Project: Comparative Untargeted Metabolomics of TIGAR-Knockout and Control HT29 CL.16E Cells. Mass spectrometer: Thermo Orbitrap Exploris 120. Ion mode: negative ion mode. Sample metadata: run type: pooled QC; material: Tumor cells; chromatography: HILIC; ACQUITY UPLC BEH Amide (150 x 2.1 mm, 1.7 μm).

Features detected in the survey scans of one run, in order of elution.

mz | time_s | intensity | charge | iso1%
163.0249 | 263 | 1.4e6 | - | -
257.0434 | 263 | 1.0e6 | - | -
134.0472 | 263 | 7.4e5 | - | -
221.0667 | 263 | 5.9e5 | - | -
89.0244 | 263 | 1.6e6 | - | -
256.0594 | 263 | 9.3e5 | - | -
303.0491 | 263 | 8.0e5 | - | -
96.9776 | 263 | 4.9e5 | - | -
258.0556 | 264 | 6.9e5 | - | -
72.9931 | 264 | 8.8e5 | - | -
113.0244 | 265 | 9.0e5 | - | -
243.0623 | 265 | 7.9e5 | - | -
124.0074 | 265 | 2.1e6 | - | -
168.9813 | 265 | 1.7e6 | - | -
336.0332 | 265 | 1.5e6 | 1 | 12
393.0717 | 265 | 4.5e5 | - | -
179.0561 | 265 | 2.7e6 | 1 | 7
89.0244 | 265 | 2.7e6 | 1 | 5
200.1292 | 265 | 1.0e6 | 1 | 9
120.0316 | 266 | 1.2e6 | - | -
367.1047 | 266 | 1.1e6 | 1 | 14
95.9802 | 266 | 8.8e5 | - | -
93.0207 | 266 | 7.8e5 | - | -
245.1143 | 266 | 6.0e5 | - | -
96.9777 | 266 | 5.0e5 | - | -
200.0564 | 266 | 2.6e6 | 1 | 9
73.0295 | 266 | 5.5e5 | - | -
156.0667 | 266 | 4.1e5 | - | -
85.0295 | 267 | 6.0e5 | - | -
284.0348 | 268 | 1.4e6 | 1 | 12
280.5424 | 268 | 1.1e6 | 2 | 24
99.0087 | 268 | 7.0e5 | - | -
144.9674 | 268 | 5.3e5 | - | -
120.0316 | 268 | 1.1e6 | - | -
324.0273 | 268 | 5.9e5 | - | -
93.0207 | 268 | 5.8e5 | - | -
584.0743 | 268 | 5.4e5 | 1 | 32
256.0398 | 268 | 4.1e5 | - | -
99.0088 | 269 | 9.7e5 | - | -
385.0012 | 269 | 4.6e5 | - | -
